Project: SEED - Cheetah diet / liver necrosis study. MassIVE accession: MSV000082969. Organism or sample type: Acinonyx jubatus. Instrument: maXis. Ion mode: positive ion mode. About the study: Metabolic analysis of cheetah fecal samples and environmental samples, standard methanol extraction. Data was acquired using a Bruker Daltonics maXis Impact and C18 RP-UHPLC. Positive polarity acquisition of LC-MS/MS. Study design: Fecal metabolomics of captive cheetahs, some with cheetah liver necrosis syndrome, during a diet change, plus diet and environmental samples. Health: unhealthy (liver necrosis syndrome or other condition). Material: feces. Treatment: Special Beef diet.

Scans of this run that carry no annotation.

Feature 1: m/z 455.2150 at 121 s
      m/z    I(rel)
 116.0695        17
 129.1052        11
 133.0766         5
 136.0758         9
 140.0685        12
 189.0884         7
 195.0769       100
 223.0716        80
 224.0722         8
 232.1434         8
 294.1468        18
 322.1389        10

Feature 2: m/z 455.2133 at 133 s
      m/z    I(rel)
  70.0665         3
 116.0704        18
 184.0587         5
 195.0768        71
 196.0788         7
 223.0714       100
 224.0755        12
 232.1404         3
 294.1432         8
 322.1385         7

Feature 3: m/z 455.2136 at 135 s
      m/z    I(rel)
 116.0708        12
 161.0716         4
 166.0500         4
 195.0761        56
 196.0806         6
 213.0871         3
 223.0716       100
 224.0739        13
 294.1446         9
 322.1385         7

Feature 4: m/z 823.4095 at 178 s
      m/z    I(rel)
 115.0408         7
 116.0707         6
 143.0830        13
 153.1009         6
 173.0925        17
 177.0542       100
 178.0563        16
 179.0720        10
 187.1092         5
 189.0879        12
 213.0937         6
 231.1305         6
 309.0964        89
 310.1065        13
 311.1104        14
 312.1217         6
 417.1819         6
 441.1442        20
 442.1415         7
 467.1792         5
 484.2129         5
 558.2229         9
 560.2292         6
 573.1761        12
 616.3659        10
 625.3234         5
 658.8672         6
 691.2596         6

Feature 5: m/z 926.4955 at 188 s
      m/z    I(rel)
 129.1044         7
 173.0925         6
 189.0858        12
 214.1187         7
 270.1472        10
 285.1908        12
 313.1884         9
 327.1677        13
 398.2414        19
 399.2445         7
 426.2357        58
 427.2405        16
 455.2606         4
 483.2556         8
 554.3255         6
 582.3239        24
 583.3276         9
 614.3148        71
 615.3195        25
 616.3223         5
 639.3459        12
 640.3519         4
 710.4200         8
 720.4001         5
 738.4131        70
 739.4197        30
 923.0178         6
 926.4952       100

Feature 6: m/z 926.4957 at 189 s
      m/z    I(rel)
 173.0919        10
 189.0884        15
 214.1205        12
 242.1497        10
 270.1449        12
 285.1942        15
 313.1887        15
 327.1680        24
 328.1685         7
 344.1929         7
 398.2407        32
 399.2477         8
 426.2373        89
 427.2383        17
 469.2742         7
 483.2586        12
 554.3301        13
 582.3276        30
 583.3298        11
 614.3147        74
 615.3169        22
 639.3472        21
 710.4210         9
 720.4171         6
 738.4169        68
 739.4178        27
 740.4136         8
 926.4959       100

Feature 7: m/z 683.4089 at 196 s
      m/z    I(rel)
  70.0662         6
 129.1027         7
 155.0820        55
 172.1091         8
 185.1650        14
 187.1068         6
 213.1598        10
 217.1189       100
 218.1230        15
 226.1181         6
 226.1569        35
 227.1579         6
 254.1508        86
 255.1528        10
 284.1611        12
 311.1730         8
 353.2189        16
 367.2354        18
 397.2462        14
 410.2424         7
 414.2348         8
 438.3082        12
 466.3025        35
 467.3030        10
 470.2623        54
 471.2631        14
 496.3142        16
 497.3130         6

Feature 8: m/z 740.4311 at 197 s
      m/z    I(rel)
 129.1034        11
 155.0815        26
 157.0979        13
 173.0927        14
 175.1103         7
 189.0866        16
 211.1448         8
 214.1191        11
 226.1564         9
 230.1123         7
 254.1519        25
 285.1929        30
 311.1732        13
 313.1874        39
 314.1907        10
 329.1837       100
 330.1850        24
 384.2614        21
 385.2665         7
 412.2564        23
 428.2509        17
 453.2831        12
 481.2787        16
 566.3384         7
 570.3246         7
 594.3658         9
 665.4005         8
 740.4310        34

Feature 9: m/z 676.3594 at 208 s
      m/z    I(rel)
  70.0655         4
  72.0803         4
  86.0590         5
 115.0861         3
 129.1029        16
 130.1045         4
 136.0748         4
 143.0807         5
 157.0982         7
 171.0749         8
 173.0936        16
 183.1520         4
 189.0878       100
 190.0923        10
 211.1501         6
 214.1168         5
 230.1134         6
 285.1947         5
 301.1548         4
 327.1674        10
 328.1723         4
 398.2378        10
 426.2374        15
 427.2418         5
 455.2581         4
 522.2711         4
 582.3226         5
 639.3514         4

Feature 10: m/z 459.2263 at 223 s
      m/z    I(rel)
  86.0980         6
 124.0747         6
 138.0902         5
 139.0492         4
 146.1174         3
 157.0620        13
 180.0728         3
 180.1029       100
 181.1073        17
 182.1066         4
 185.1657         3
 199.1810         3
 212.1040         4
 244.0984         4
 245.1855         4
 290.1019        10
 291.1150         4
 303.1726        21
 304.1740         7

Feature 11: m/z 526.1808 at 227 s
      m/z    I(rel)
 369.1786         4
 387.1898         9
 405.1962         8
 423.2086         5
 467.1431         4
 485.1544        56
 486.1578        16
 487.1517         5
 503.1645       100
 504.1675        21
 505.1655        10
 521.1787         6

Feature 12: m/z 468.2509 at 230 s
      m/z    I(rel)
 110.0716         5
 121.0872         4
 156.0757         5
 159.1165         4
 173.0912         4
 177.0552         4
 180.1014         8
 201.1217         5
 285.1623        14
 343.1665        22
 344.1743       100
 345.1779        23
 406.9643         4
 466.2920         6
 468.2449        11

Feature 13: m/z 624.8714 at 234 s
      m/z    I(rel)
 477.9929         5
 540.0079        11
 558.0193         4
 622.0314       100
 623.0349        17

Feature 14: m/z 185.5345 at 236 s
      m/z    I(rel)
  84.9610         7
 118.0408         7
 137.0224         7
 138.0051         9
 147.0101        29
 152.0623        22
 153.0698         6
 155.0613         4
 156.0167        23
 165.0217        32
 174.0269       100
 181.0652        22
 183.0316         8

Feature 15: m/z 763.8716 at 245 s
      m/z    I(rel)
  70.0609         6
 155.0829         7
 159.0929        10
 167.0824         6
 173.0933         5
 173.1277         7
 188.0719         6
 189.0876         9
 201.1255         7
 205.0980         9
 230.1120         6
 256.1436         7
 263.1403         6
 302.0692         5
 302.1514       100
 303.1589        11
 304.1562         9
 331.1375         7
 410.1859         8
 516.2532         7
 586.2456         6
 628.3077         8
 682.3290         7
 699.3352         5
 729.3390        17
 730.3364         6

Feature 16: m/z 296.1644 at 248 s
      m/z    I(rel)
  96.0829        13
 110.0604        42
 124.0763       100
 125.0838        33
 126.0909         4
 136.0770        29
 137.0802         5
 162.1121         6
 164.0713        37
 165.0735         5
 210.1190         7
 211.1231        35
 212.1309        13
 224.1380         5
 225.1407        18
 226.1458         4
 239.1564         7
 264.1268         4
 265.1338         9
 269.1321         9
 270.1388         7
 271.1430         7
 272.1507         4
 282.1332         6
 283.1451        15
 284.1513         6
 285.1614        40
 286.1640         7

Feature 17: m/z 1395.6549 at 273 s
      m/z    I(rel)
 103.0397         5
 109.0290         8
 127.0401        12
 141.0178         5
 145.0510         5
 159.0316         4
 163.0615        16
 169.0511        26
 170.0545         4
 187.0602        10
 211.0624         8
 215.1829         3
 229.0730        56
 230.0758         4
 289.0943       100
 290.0955        15
 291.0988         5
 321.0874         3
 421.3474         6
 422.3496         6
 439.3605        22
 440.3670        11
 441.3849         3
 457.3689        20
 458.3749         3
 633.4065         5

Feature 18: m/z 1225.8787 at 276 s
      m/z    I(rel)
 337.2557         3
 355.2662        75
 356.2693        20
 373.2768       100
 374.2803        25
 375.2834         4
 391.2873        19
 392.2912         5
 799.5784         5
 817.5875         8
 818.5917         5

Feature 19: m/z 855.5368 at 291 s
      m/z    I(rel)
 155.0823         3
 189.0889         4
 355.2662         9
 357.2786         6
 445.2546         9
 447.2747       100
 447.3546         3
 448.2777        29
 449.2759         4
 465.2584         3
 466.2696         4
 483.2660        12
 484.2695         4
 853.5469         3
 855.5364        58

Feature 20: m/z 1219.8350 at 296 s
      m/z    I(rel)
 335.2415         6
 353.2509        36
 354.2547        15
 355.2611         4
 371.2632        31
 372.2694         8
 373.2758         3
 389.2728        73
 390.2788        16
 391.2772         4
 407.2835       100
 408.2875        27
 813.5559         8
 814.5530         3

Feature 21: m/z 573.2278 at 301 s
      m/z    I(rel)
 140.0690         8
 164.9217         8
 166.0876        21
 283.0637        18
 291.1737         5
 413.2438         6
 431.2535         5
 448.1432       100
 449.1457        35
 450.1488         4
 475.3526         4
 511.2169         7
 529.2178         4
 571.2618         9

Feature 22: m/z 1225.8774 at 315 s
      m/z    I(rel)
 355.2660        61
 356.2696        16
 373.2766       100
 374.2797        26
 375.2823         3
 391.2866         7
 799.5776         7
 800.5818         4
 817.5875        20
 818.5903        11
 819.5939         3

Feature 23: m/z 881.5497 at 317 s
      m/z    I(rel)
 245.1549         3
 337.2556         4
 339.2708         4
 355.2663       100
 356.2678        26
 357.2812        54
 358.2848        15
 373.2765        61
 374.2800        17

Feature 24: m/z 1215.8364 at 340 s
      m/z    I(rel)
 819.5120         9
 820.5149         9
 821.5283        87
 822.5312        48
 823.5419       100
 824.5474        49
 825.5464        13
 826.5473         4

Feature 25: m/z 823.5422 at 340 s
      m/z    I(rel)
 355.2663         5
 373.2726         6
 413.2687        10
 429.2376        24
 430.2466        18
 431.2477        23
 435.2513        34
 436.2419         4
 436.3396         6
 447.2440        13
 449.2556         9
 465.2573        28
 466.2597         5
 467.2674        10
 468.2692         4
 607.3675         5
 624.3706        17
 624.8683        14
 625.3763        10
 625.8862        10
 626.3820        10
 787.5220         5
 805.5176        10
 806.5391         9
 819.5152         5
 820.5141         8
 821.5275       100
 823.5414        58

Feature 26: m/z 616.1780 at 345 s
      m/z    I(rel)
 289.9471         7
 393.9695         8
 475.9952         9
 495.2127         8
 540.0043        37
 557.1613        39
 558.0242        10
 558.1628        23
 572.1595         9
 614.1729        11
 616.1763       100

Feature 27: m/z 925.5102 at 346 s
      m/z    I(rel)
 127.0394        12
 141.0187        14
 145.0501        33
 159.0295         5
 161.1343         3
 163.0609         9
 177.0401         4
 177.1652         5
 189.1654         5
 191.1802         4
 201.1649         7
 203.1810         8
 205.1600         5
 215.1809         3
 217.1963        11
 229.1941         3
 365.3216         6
 405.3529        22
 406.3582         7
 423.3638       100
 424.3672        35
 425.3718         5
 441.3743         4
 567.4060         7
 568.4080         4
 581.3833         5
 599.3973         8

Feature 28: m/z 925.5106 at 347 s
      m/z    I(rel)
 127.0397        14
 141.0186        15
 145.0503        34
 149.1327         3
 159.0301         5
 163.0605         8
 177.0395         4
 177.1645         6
 189.1648         6
 191.1797         4
 201.1648         8
 203.1796        10
 205.1601         6
 207.1778         4
 215.1811         4
 217.1959        12
 229.1972         4
 365.3219         6
 405.3542        25
 406.3533         9
 423.3636       100
 424.3673        33
 425.3728         5
 441.3736         4
 567.4083         7
 581.3831         4
 599.3975         6
 922.0127         5

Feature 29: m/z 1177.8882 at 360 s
      m/z    I(rel)
 339.2694        11
 340.2731         3
 357.2802       100
 358.2833        48
 359.2863         6
 375.2904        32
 376.2939         9
 393.3006         4
 767.5838         5
 785.5939        25
 786.5973        14
 787.6008         4

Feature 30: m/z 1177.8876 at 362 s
      m/z    I(rel)
 339.2694         7
 357.2801       100
 358.2833        32
 359.2864         4
 375.2904        21
 376.2938         6
 767.5834         3
 785.5938        16
 786.5974         9

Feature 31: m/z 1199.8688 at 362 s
      m/z    I(rel)
 413.2673        15
 414.2710         4
 415.2832       100
 416.2870        26
 417.2904         4
 433.2936        13
 434.2977         3
 807.5759        18
 808.5797        10

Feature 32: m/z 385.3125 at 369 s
      m/z    I(rel)
  85.0287       100
  91.0547         7
  95.0847        11
 133.1036         6
 144.1016        27
 145.1042        12
 147.1146        11
 149.1334         6
 159.1160         7
 161.1356         5
 171.1171        10
 173.1364         7
 185.1366         8
 187.1487         7
 200.1480         6
 205.1943         6
 207.2097         7
 213.1589         8
 225.1655         5
 227.1764         9
 239.1838         6
 240.1821         6
 255.2133         9
 295.2404         7
 327.2523        33
 365.3207        11
 366.3231         6
 385.3091         9

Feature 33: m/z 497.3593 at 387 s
      m/z    I(rel)
  95.0832         6
 133.0989         7
 135.1179        17
 145.0992         6
 149.1330        12
 161.1360         8
 163.1494         8
 173.1351        15
 175.1508         6
 177.1636         9
 184.0736        11
 198.9635         7
 215.1768         6
 255.2121         7
 263.2041         6
 299.2329         7
 303.2360         5
 381.3113         6
 421.3465         9
 457.3674        12
 497.3609       100

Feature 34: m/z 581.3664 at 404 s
      m/z    I(rel)
 522.2269         4
 581.3660       100

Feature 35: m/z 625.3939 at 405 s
      m/z    I(rel)
 393.9737         3
 477.9896         3
 540.0054        12
 558.0181         3
 622.0283       100
 623.0318        25
 625.3920         3

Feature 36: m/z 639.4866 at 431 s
      m/z    I(rel)
 321.2102        17
 322.2125         5
 339.2216        84
 340.2251        15
 341.2237         4
 357.2300       100
 358.2360        20
 375.2415        39
 376.2438         9
 639.4859        27

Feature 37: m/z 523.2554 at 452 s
      m/z    I(rel)
 164.9287         5
 357.2765         6
 523.2527       100

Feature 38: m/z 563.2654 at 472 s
      m/z    I(rel)
 490.2430         6
 504.2505         6
 561.3675         5
 563.2648       100

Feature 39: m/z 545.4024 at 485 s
      m/z    I(rel)
 545.3460         5
 545.3992       100

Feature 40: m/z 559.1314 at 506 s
      m/z    I(rel)
 208.0352         1
 223.0640        10
 224.0659         3
 225.0418         5
 226.0470         2
 227.0380         3
 267.0003         2
 268.9970         2
 281.0505         3
 282.0551         2
 283.0526         3
 285.0123         1
 286.0042         2
 287.0075         5
 299.0612         3
 300.0607         2
 301.0566         2
 355.0695         3
 356.0746         4
 357.0681         7
 559.1314       100

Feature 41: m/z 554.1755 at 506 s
      m/z    I(rel)
 184.8884         6
 199.1329        10
 207.0323        14
 223.0644       100
 224.0623        13
 225.0413        40
 226.0466        13
 267.0014        19
 267.9987         8
 281.0506        21
 282.0514        10
 283.0515         9
 285.0094        50
 286.0067        10
 287.0076         7
 299.0627        62
 300.0569         9
 301.0569         5
 311.2990        16
 341.0169         5
 355.0706        81
 356.0720        31
 357.0693        21
 358.0738         8
 371.0980        10
 550.6244        19
 551.6335        56
 552.6348        15

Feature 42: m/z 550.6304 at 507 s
      m/z    I(rel)
  73.0447         2
  91.0586         3
 167.0510         3
 207.0329         5
 223.0651        18
 224.0613         3
 225.0428        13
 266.9977        10
 281.0517         9
 285.0093        11
 297.0813         2
 298.3456         3
 299.0607        21
 311.2931         4
 355.0708        35
 356.0773         4
 371.1019         6
 550.6282       100

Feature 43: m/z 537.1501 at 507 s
      m/z    I(rel)
  73.0467        13
 207.0327        12
 208.0345         5
 223.0640        59
 224.0667        10
 225.0441        39
 266.9979        33
 267.9993        10
 281.0531        22
 282.0511        13
 282.2808        10
 283.0469         6
 285.0109        47
 286.0078        15
 287.0061         8
 299.0616        25
 300.0674        13
 301.0582        12
 355.0675       100
 356.0695        36
 357.0665        20
 358.0702         6
 363.1761        10
 371.1037         9
 373.0792         8
 497.2763         7
 498.2819         6
 535.2670         8

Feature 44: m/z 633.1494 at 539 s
      m/z    I(rel)
 223.0628         4
 224.0643         2
 225.0476         1
 281.0511         1
 282.0510         1
 283.0472         1
 283.2654         4
 285.0107         2
 286.0111         1
 299.0661         4
 300.0634         2
 301.0622         2
 309.2832         1
 311.2967         2
 341.0227         1
 343.0177         2
 355.0692         6
 356.0685         4
 357.0673         9
 358.0642         2
 359.0632         1
 361.0310         2
 371.0969         1
 373.0979         2
 374.0951         1
 431.0858         2
 631.5797         2
 633.1509       100

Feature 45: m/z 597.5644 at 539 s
      m/z    I(rel)
  85.1031         5
  99.0612         6
 131.0553         5
 221.0856         5
 241.0935         6
 266.9981         5
 267.9962         6
 286.0103         8
 287.0066         5
 301.0648         6
 313.2958         5
 327.2750         6
 344.9760         5
 345.2822         8
 355.0715         8
 356.0674        11
 357.0813         9
 358.0661         5
 579.5571        15
 580.5519         8
 597.5651       100

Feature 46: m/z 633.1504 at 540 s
      m/z    I(rel)
  73.0470         1
 207.0308         2
 223.0645         4
 224.0669         3
 225.0429         3
 225.0626         3
 227.0392         2
 268.0014         1
 281.0500         2
 283.2641         2
 285.0114         4
 286.0107         2
 287.0096         3
 299.0643         3
 300.0654         1
 301.0599         2
 329.2433         1
 343.0082         1
 355.0704         5
 356.0721         6
 357.0685        12
 358.0670         3
 359.0275         1
 360.0326         1
 361.0262         4
 373.0937         3
 431.0788         2
 633.1492       100

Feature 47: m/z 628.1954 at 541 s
      m/z    I(rel)
  73.0466         5
 149.0457         6
 207.0314         6
 223.0636        35
 224.0633         7
 225.0443        17
 266.9998        17
 281.0503        15
 282.0518         5
 283.0459         4
 285.0095        32
 286.0097        12
 287.0117        10
 297.0797         7
 299.0628        29
 300.0637        14
 301.0621         8
 341.0170        10
 355.0696       100
 356.0704        34
 357.0689        19
 359.0266        15
 360.0327         5
 371.1026        20
 372.1004         8
 373.0981         4
 429.0847         6
 430.0930         4

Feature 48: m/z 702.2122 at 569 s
      m/z    I(rel)
 149.0450         9
 223.0644        38
 224.0659         7
 225.0456        18
 226.0434         6
 266.9986        13
 281.0491        19
 285.0099        23
 297.0827        10
 299.0623        37
 300.0618         8
 301.0585         7
 341.0177        28
 342.0211         5
 355.0698       100
 356.0698        42
 357.0673        17
 358.0677         6
 359.0299        38
 360.0349         8
 361.0271         6
 371.1011        17
 372.1000         9
 373.0912         8
 429.0894        25
 430.0907        13
 431.0880         8
 446.1187         6

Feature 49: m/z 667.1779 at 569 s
      m/z    I(rel)
  73.0473        20
 147.0664         8
 149.0459        26
 167.0554        13
 207.0293         8
 221.0835        19
 222.0897         8
 225.0421        35
 239.0936        15
 240.0962         9
 267.0010        10
 281.0511        11
 285.0098        23
 299.0591        18
 309.2832         9
 311.2936        59
 312.2971        15
 341.0189        64
 342.0136        17
 343.0128        15
 355.0687        33
 356.0743        10
 357.0670         9
 359.0284       100
 360.0299        36
 361.0267        25
 429.0909        31
 430.0892         9

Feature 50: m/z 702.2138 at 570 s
      m/z    I(rel)
  73.0472         7
 149.0465         7
 223.0645        44
 224.0661         8
 225.0444        15
 267.0030        10
 281.0535        17
 282.0512         9
 285.0106        26
 286.0139         9
 297.0818         8
 299.0634        37
 300.0613         8
 301.0572         8
 341.0166        15
 342.0130         7
 355.0707       100
 356.0700        28
 357.0669        14
 359.0290        32
 360.0282        13
 361.0288         6
 371.1025        24
 372.1040        10
 429.0894        18
 430.0906         9
 431.0865         8
 445.1189         9

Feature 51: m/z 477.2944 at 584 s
      m/z    I(rel)
  80.9473         5
 147.1165         9
 177.0091         4
 251.0490         7
 253.0427       100
 254.0475        13
 271.0529        10
 309.1036        57
 310.1052        13
 327.1166         6
 363.1727         7
 365.1685        27
 366.1719        10
 383.1735         4
 461.2637         7
 474.3513         6
